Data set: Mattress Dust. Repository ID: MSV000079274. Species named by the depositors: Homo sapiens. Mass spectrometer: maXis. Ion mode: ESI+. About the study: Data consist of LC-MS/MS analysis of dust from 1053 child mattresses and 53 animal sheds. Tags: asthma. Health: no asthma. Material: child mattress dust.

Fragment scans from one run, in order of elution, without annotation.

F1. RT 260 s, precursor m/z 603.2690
209.047 6
227.059 37
228.061 8
245.069 57
246.073 6
263.080 58
264.084 4
415.164 100
416.167 22

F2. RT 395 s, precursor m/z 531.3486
531.349 100

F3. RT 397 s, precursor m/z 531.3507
531.351 100

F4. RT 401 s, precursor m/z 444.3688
91.055 2
95.086 6
99.044 17
105.069 3
107.085 2
109.101 9
119.085 3
121.101 4
123.115 5
133.101 8
134.103 2
135.117 5
147.117 9
149.132 3
161.134 5
163.147 4
175.147 2
179.179 2
245.225 13
246.230 3
263.237 10
264.238 3
307.263 100
308.265 22
309.268 2
325.274 15
326.277 5
444.369 44

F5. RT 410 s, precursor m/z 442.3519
95.085 5
99.044 5
107.086 5
109.099 5
141.126 10
142.127 3
149.096 5
155.109 5
169.159 11
183.137 5
211.170 4
251.236 3
261.220 8
307.262 5
308.261 4
323.258 100
324.262 23
325.267 6
442.353 30

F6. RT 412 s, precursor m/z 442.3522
99.044 8
107.084 10
109.100 5
153.127 10
183.137 9
197.158 5
307.263 8
323.258 100
324.262 22
325.269 7
442.354 34

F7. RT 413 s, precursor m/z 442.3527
109.101 4
153.128 25
154.134 5
197.153 5
307.260 4
323.258 100
324.260 26
325.268 9
338.308 4
442.354 24

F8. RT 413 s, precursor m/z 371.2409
211.204 4
254.248 16
255.251 3
268.264 100
269.268 19
371.241 4

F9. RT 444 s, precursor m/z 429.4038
136.922 21
154.931 5
172.942 9
190.954 5
296.294 100
297.298 28
305.110 10
306.110 4
323.120 10
341.131 14
359.139 5

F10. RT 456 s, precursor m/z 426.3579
95.085 5
107.085 5
109.101 3
119.085 2
121.101 3
123.117 2
133.099 2
135.116 2
137.132 3
307.263 100
308.266 26
309.270 4
424.359 2
426.358 16

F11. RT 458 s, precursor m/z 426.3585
95.086 5
107.086 5
109.101 7
123.116 3
135.119 2
138.139 2
307.263 100
308.267 22
309.268 3
424.359 3
426.358 22

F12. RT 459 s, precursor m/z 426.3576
95.086 6
137.134 5
307.263 100
308.267 29
426.356 21
